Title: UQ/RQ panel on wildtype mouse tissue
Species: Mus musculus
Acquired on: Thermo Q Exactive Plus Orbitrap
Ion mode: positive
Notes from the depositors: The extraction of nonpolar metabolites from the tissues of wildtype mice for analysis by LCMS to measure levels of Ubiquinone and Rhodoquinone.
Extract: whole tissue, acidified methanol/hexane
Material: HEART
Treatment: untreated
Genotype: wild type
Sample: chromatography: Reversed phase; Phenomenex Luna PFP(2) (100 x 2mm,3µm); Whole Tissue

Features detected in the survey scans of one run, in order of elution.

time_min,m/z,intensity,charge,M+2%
0.38,762.571,2.6e4,-,-
0.40,813.699,1.7e4,-,-
0.44,754.543,1.3e4,-,-
0.44,870.695,1.4e4,-,-
0.45,770.559,1.2e4,-,-
0.46,644.497,1.3e4,-,-
0.47,907.600,1.5e4,-,-
0.47,864.566,1.3e4,1,-
0.47,772.581,1.3e4,-,-
0.47,721.557,1.3e4,-,-
0.47,634.452,2.4e4,-,-
0.47,856.576,1.8e4,1,-
0.47,792.309,1.7e4,-,-
0.47,740.529,1.4e4,1,-
0.47,614.482,1.2e4,-,-
0.47,732.554,1.8e4,-,-
0.47,600.469,1.3e4,-,-
0.47,704.532,1.3e4,-,-
0.47,616.462,1.2e4,-,-
0.47,610.623,1.2e4,-,-
0.48,763.543,2.8e4,-,-
0.48,620.440,2.7e4,1,-
0.48,716.533,2.7e4,1,79
0.48,779.557,2.7e4,-,-
0.48,743.544,2.6e4,-,-
0.48,792.797,2.2e4,-,-
0.48,820.601,2.1e4,1,-
0.48,928.773,2.0e4,1,-
0.48,665.470,1.7e4,-,-
0.48,848.618,1.4e4,-,-
0.48,876.518,1.1e4,-,-
0.48,763.554,2.8e4,-,-
0.48,728.558,2.4e4,1,102
0.48,722.504,2.4e4,1,-
0.48,678.479,2.3e4,1,88
0.48,644.495,2.0e4,-,-
0.48,830.526,2.0e4,-,-
0.48,770.577,1.9e4,-,-
0.48,672.522,1.5e4,1,-
0.48,688.521,1.4e4,1,-
0.48,635.461,1.4e4,-,-
0.48,675.496,1.4e4,1,-
0.48,745.563,1.2e4,-,-
0.48,792.250,2.4e4,-,-
0.48,703.536,1.7e4,-,-
0.48,829.551,1.3e4,-,-
0.48,756.559,1.3e4,-,-
0.48,890.584,1.2e4,-,-
0.48,696.436,1.2e4,-,-
0.48,792.858,2.9e4,1,-
0.48,846.632,1.6e4,-,-
0.48,719.540,1.4e4,-,-
0.48,642.511,1.2e4,-,-
0.49,608.386,2.9e4,-,-
0.49,652.411,2.2e4,-,-
0.49,839.557,1.4e4,-,-
0.49,846.473,1.3e4,1,-
0.49,881.594,1.3e4,-,-
0.49,813.534,2.6e4,-,-
0.49,601.519,1.4e4,-,-
0.49,928.586,1.1e4,-,-
0.50,840.565,2.2e4,-,-
0.50,830.516,1.7e4,-,-
0.50,892.481,1.2e4,-,-
0.50,753.549,1.2e4,-,-
0.51,601.522,1.6e4,-,-
0.51,820.589,1.3e4,-,-
0.52,876.515,1.1e4,-,-
0.52,845.678,1.1e4,-,-
0.53,813.697,1.8e4,-,-
0.62,911.556,1.7e4,1,-
0.63,931.529,1.1e4,-,-
0.63,625.518,1.2e4,-,-
0.63,942.488,1.1e4,-,-
0.63,620.437,1.8e4,-,-
0.63,725.522,1.4e4,-,-
0.63,792.310,1.1e4,-,-
0.64,700.530,1.6e4,-,-
0.64,780.573,1.6e4,-,-
0.64,744.557,1.3e4,-,-
0.64,743.543,1.1e4,-,-
0.64,724.528,2.3e4,-,-
0.64,805.590,1.6e4,-,-
0.64,634.452,1.2e4,1,-
0.64,870.701,1.6e4,-,-
0.65,752.553,2.5e4,-,-
0.65,789.547,2.3e4,-,-
0.65,742.541,2.4e4,-,-
0.66,778.559,2.2e4,-,-
0.66,620.444,1.6e4,-,-
0.67,832.596,2.8e4,-,-
0.67,775.544,2.7e4,-,-
0.67,616.463,2.5e4,1,-
0.67,767.546,1.9e4,-,-
0.67,789.625,1.6e4,-,-
0.69,870.694,1.4e4,-,-
0.69,762.596,2.9e4,-,-
0.69,602.282,1.7e4,1,-
0.69,674.504,1.5e4,1,-
0.70,626.217,2.4e4,1,-
0.70,621.215,1.4e4,-,-
0.70,632.227,1.2e4,1,-
0.70,648.200,1.3e4,1,-
0.71,830.516,1.3e4,-,-
0.71,881.590,1.2e4,-,-
0.71,870.698,1.6e4,-,-
0.72,680.482,2.2e4,-,-
0.72,602.273,1.4e4,-,-
0.72,732.551,1.4e4,1,-
0.73,881.603,1.5e4,-,-
0.73,780.574,1.4e4,-,-
0.73,907.608,1.3e4,-,-
0.74,854.564,1.2e4,-,-
0.75,831.513,1.5e4,-,-
0.76,816.552,2.6e4,-,-
0.76,762.584,2.4e4,-,-
0.76,833.439,1.4e4,-,-
0.76,693.524,1.2e4,-,-
0.77,828.548,1.9e4,1,-
0.77,856.577,1.5e4,-,-
0.77,830.497,2.8e4,-,-
0.78,722.506,1.2e4,-,-
0.78,881.587,1.2e4,-,-
0.78,838.542,2.5e4,-,-
0.78,785.587,1.2e4,-,-
0.79,752.557,2.3e4,-,-
0.82,778.564,2.3e4,-,-
0.82,767.546,2.0e4,-,-
0.82,854.551,1.1e4,-,-
0.82,763.567,1.1e4,-,-
0.83,730.563,1.2e4,-,-
0.84,816.552,2.5e4,-,-
0.85,885.547,1.3e4,-,-
0.85,880.599,2.1e4,-,-
0.85,770.568,1.6e4,-,-
0.85,780.575,1.6e4,-,-
0.86,892.481,1.6e4,-,-
0.87,792.310,1.3e4,-,-
0.88,728.557,1.2e4,-,-
0.89,824.603,1.2e4,-,-
0.89,688.578,1.9e4,1,-
0.89,789.469,2.6e4,-,-
0.89,619.518,1.1e4,-,-
0.90,747.575,1.7e4,-,-
0.91,911.557,1.7e4,-,-
0.92,600.470,1.1e4,-,-
0.93,789.624,1.4e4,-,-
0.94,775.548,1.9e4,-,-
0.94,846.474,1.5e4,-,-
0.95,820.592,1.8e4,-,-
0.96,816.548,2.4e4,-,-
0.96,726.539,1.8e4,-,-
0.97,780.575,1.7e4,-,-
0.98,762.578,2.4e4,-,-
0.98,728.559,1.2e4,-,-
0.99,846.629,1.2e4,-,-
0.99,880.601,1.9e4,-,-
0.99,753.554,1.1e4,-,-
1.00,688.521,2.7e4,1,-
1.01,732.548,2.2e4,1,-
1.01,763.587,1.1e4,-,-
1.01,863.561,2.1e4,-,-
1.02,856.575,1.2e4,-,-
1.02,864.570,1.1e4,-,-
1.03,830.495,2.3e4,1,-
1.03,870.696,1.6e4,-,-
1.03,889.575,2.7e4,-,-
1.03,722.506,1.5e4,-,-
1.03,931.526,1.2e4,-,-
1.05,813.695,2.0e4,-,-
1.05,816.555,2.8e4,-,-
1.05,762.581,2.6e4,-,-
1.05,792.311,1.5e4,-,-
1.06,792.799,1.6e4,-,-
1.07,789.625,1.5e4,-,-
1.07,877.514,1.1e4,-,-
1.08,767.547,1.5e4,-,-
1.08,634.453,1.8e4,-,-
1.08,792.251,1.9e4,-,-
1.08,820.587,1.4e4,-,-
1.09,653.544,2.5e4,-,-
1.10,762.604,2.7e4,-,-
1.11,880.597,2.2e4,-,-
1.12,789.625,1.6e4,-,-
1.12,881.589,1.3e4,-,-
1.12,816.557,2.7e4,-,-
1.12,813.686,1.6e4,-,-
1.13,876.507,2.1e4,-,-
1.13,845.680,1.4e4,-,-
1.13,870.709,1.4e4,-,-
1.14,856.574,1.3e4,-,-
1.14,747.575,1.9e4,-,-
1.14,805.588,1.4e4,-,-
1.15,708.505,2.1e4,-,-
1.15,816.549,2.7e4,-,-
1.16,780.571,1.5e4,-,-
1.16,870.704,1.5e4,-,-
1.18,907.619,1.2e4,-,-
1.18,763.589,1.1e4,-,-
1.19,885.539,1.1e4,-,-
1.19,845.678,1.1e4,-,-
1.21,816.555,2.6e4,-,-
1.22,885.545,1.2e4,-,-
1.24,839.558,1.1e4,-,-
1.25,816.548,2.3e4,-,-
1.25,813.698,1.5e4,-,-
1.25,792.310,1.5e4,-,-
1.26,820.590,1.6e4,-,-
1.26,848.625,1.6e4,-,-
1.26,813.683,1.6e4,-,-
1.27,856.576,1.3e4,-,-
1.27,864.564,1.2e4,-,-
1.28,789.625,1.6e4,-,-
1.28,792.859,1.9e4,-,-
1.29,845.680,1.2e4,-,-
1.29,716.538,1.1e4,-,-
1.29,820.597,1.5e4,-,-
1.30,813.696,1.8e4,-,-
1.30,816.558,2.4e4,-,-
1.30,833.591,1.6e4,-,-
1.30,830.501,1.9e4,-,-
1.30,892.481,1.3e4,-,-
1.31,870.707,1.4e4,-,-
1.34,763.589,1.1e4,-,-
1.34,816.553,2.8e4,-,-
1.35,870.695,1.5e4,-,-
1.35,880.597,2.0e4,-,-
1.36,813.683,1.6e4,-,-
1.36,856.569,1.1e4,-,-
1.37,717.551,1.3e4,-,-
1.37,780.576,1.8e4,-,-
1.38,716.548,2.5e4,-,-
1.38,610.184,1.6e4,-,-
1.39,813.534,2.5e4,-,-
1.39,601.517,1.1e4,-,-
1.40,830.495,2.4e4,-,-
1.40,831.512,1.2e4,-,-
1.40,846.633,1.1e4,-,-
1.40,820.589,1.8e4,-,-
1.41,789.625,1.6e4,-,-
1.42,673.526,1.2e4,-,-
1.43,708.504,2.2e4,-,-
1.44,792.310,1.3e4,-,-
1.45,856.571,1.2e4,-,-
1.45,819.585,2.7e4,-,-
1.46,719.543,2.0e4,-,-
1.46,870.700,1.8e4,-,-
1.46,789.620,1.4e4,-,-
1.46,772.589,1.2e4,-,-
1.46,828.545,1.4e4,-,-
1.47,845.690,1.4e4,-,-
1.47,881.587,1.1e4,-,-
1.48,700.532,1.1e4,-,-
1.48,876.509,1.4e4,-,-
1.50,813.681,1.4e4,-,-
1.51,792.310,1.2e4,-,-
1.51,816.555,2.7e4,-,-
1.51,789.626,1.6e4,-,-
1.52,885.545,1.1e4,1,-
1.52,780.576,1.6e4,-,-
1.52,846.630,1.1e4,-,-
1.52,728.556,1.1e4,-,-
1.54,845.680,1.2e4,-,-
1.55,774.565,1.7e4,-,-
1.55,844.698,2.2e4,-,-
1.55,813.679,1.7e4,-,-
1.57,911.555,1.8e4,-,-
1.57,830.515,1.5e4,-,-
1.58,870.703,1.6e4,-,-
1.58,864.565,1.1e4,-,-
1.58,813.533,2.4e4,-,-
1.58,779.568,1.1e4,-,-
1.59,820.592,1.5e4,-,-
1.59,774.542,1.8e4,-,-
1.60,856.574,1.3e4,-,-
1.60,876.506,1.2e4,-,-
1.61,830.503,1.5e4,-,-
1.61,731.581,1.1e4,-,-
1.61,813.696,1.6e4,-,-
1.62,732.558,1.3e4,-,-
1.62,730.569,2.4e4,-,-
1.63,830.521,1.3e4,-,-
1.64,817.702,1.1e4,-,-
1.64,813.682,1.6e4,-,-
1.64,764.528,1.8e4,-,-
1.65,880.599,2.0e4,-,-
1.65,792.251,1.4e4,-,-
1.66,870.695,1.6e4,-,-
1.66,813.697,1.6e4,-,-
1.66,907.604,1.1e4,-,-
1.67,792.859,1.2e4,-,-
1.68,686.542,2.1e4,-,-
1.68,820.586,1.5e4,-,-
1.70,813.695,1.7e4,-,-
1.70,792.859,1.2e4,-,-
1.70,870.698,1.5e4,-,-
1.71,816.553,2.0e4,-,-
1.72,813.699,1.6e4,-,-
1.72,860.518,1.9e4,1,-
1.72,877.516,1.1e4,-,-
1.72,830.496,2.0e4,-,-
1.73,820.595,1.5e4,-,-
1.73,813.678,1.3e4,-,-
1.74,642.516,2.6e4,-,-
1.74,926.516,1.5e4,-,-
1.75,852.509,1.4e4,-,-
1.75,828.542,1.3e4,1,-
1.76,643.519,1.1e4,-,-
1.76,816.564,2.4e4,-,-
1.76,876.505,2.0e4,-,-
1.76,830.492,2.2e4,-,-
1.77,787.462,1.2e4,-,-
1.78,831.515,1.1e4,-,-
1.80,841.571,1.1e4,-,-
1.80,813.679,1.3e4,-,-
1.81,852.509,1.4e4,-,-
1.81,792.859,1.1e4,-,-
1.82,813.696,1.7e4,-,-
1.83,774.541,1.4e4,-,-
1.83,845.678,1.3e4,-,-
1.84,840.560,1.8e4,-,-
1.86,774.557,1.2e4,1,-
1.86,830.526,1.4e4,-,-
1.87,780.579,1.6e4,-,-
1.87,816.554,1.8e4,-,-
1.88,813.696,1.8e4,-,-
1.88,830.556,1.3e4,-,-
1.88,774.543,1.3e4,-,-
1.89,771.569,2.1e4,-,-
1.89,789.625,1.6e4,-,-
1.89,774.555,1.2e4,-,-
1.89,686.200,1.1e4,-,-
1.89,767.548,1.1e4,-,-
1.90,830.560,1.6e4,-,-
1.92,830.575,1.4e4,-,-
1.93,830.559,1.7e4,-,-
1.93,780.580,1.7e4,1,-
1.94,856.574,1.2e4,-,-
1.94,845.679,1.3e4,-,-
1.94,840.559,1.5e4,-,-
1.97,816.704,2.7e4,-,-
1.98,830.569,1.6e4,-,-
1.98,820.588,1.5e4,-,-
2.00,764.525,1.6e4,-,-
2.01,910.549,2.3e4,-,-
2.01,870.704,1.5e4,-,-
2.01,774.553,1.3e4,1,-
2.03,813.696,1.7e4,-,-
2.03,816.557,1.6e4,-,-
2.03,820.587,1.2e4,-,-
2.04,830.576,2.0e4,-,-
2.04,813.682,1.4e4,-,-
2.04,845.688,1.2e4,-,-
2.04,772.580,1.1e4,-,-
2.04,764.535,1.4e4,-,-
2.06,870.696,1.5e4,-,-
2.07,830.581,1.9e4,-,-
2.07,693.524,1.2e4,-,-
2.09,846.626,1.1e4,-,-
2.09,831.561,1.3e4,-,-
2.10,708.503,2.0e4,-,-
2.11,798.540,1.9e4,-,-
2.12,748.522,2.0e4,-,-
2.13,774.541,1.2e4,-,-
2.14,816.707,2.8e4,-,-
2.14,830.582,1.8e4,-,-
2.14,845.678,1.1e4,-,-
2.17,820.592,1.3e4,-,-
2.18,813.694,1.7e4,-,-
2.18,832.594,2.5e4,-,-
2.19,789.625,1.6e4,-,-
2.20,816.701,2.7e4,-,-
2.20,709.507,1.1e4,-,-
2.21,772.582,1.1e4,-,-
2.21,820.592,1.6e4,-,-
2.22,845.691,1.3e4,-,-
2.24,870.698,1.5e4,-,-
2.25,816.708,2.8e4,-,-
2.25,856.575,1.2e4,-,-
2.25,764.530,1.4e4,-,-
2.26,870.695,1.4e4,-,-
2.28,789.626,1.7e4,-,-
2.31,831.571,1.3e4,-,-
2.33,767.549,1.3e4,-,-
2.34,789.625,1.7e4,-,-
2.37,820.587,1.4e4,-,-
2.40,708.504,1.9e4,-,-
2.40,753.557,1.1e4,-,-
2.43,764.530,1.2e4,-,-
2.44,845.679,1.4e4,-,-
2.44,863.557,1.3e4,-,-
2.44,820.587,1.3e4,-,-
2.45,748.523,1.6e4,-,-
2.47,816.561,1.4e4,-,-
2.47,880.599,2.0e4,-,-
2.48,813.680,1.4e4,-,-
2.48,870.705,1.5e4,-,-
2.51,870.695,1.5e4,-,-
2.52,813.697,1.5e4,-,-
2.53,816.561,1.6e4,-,-
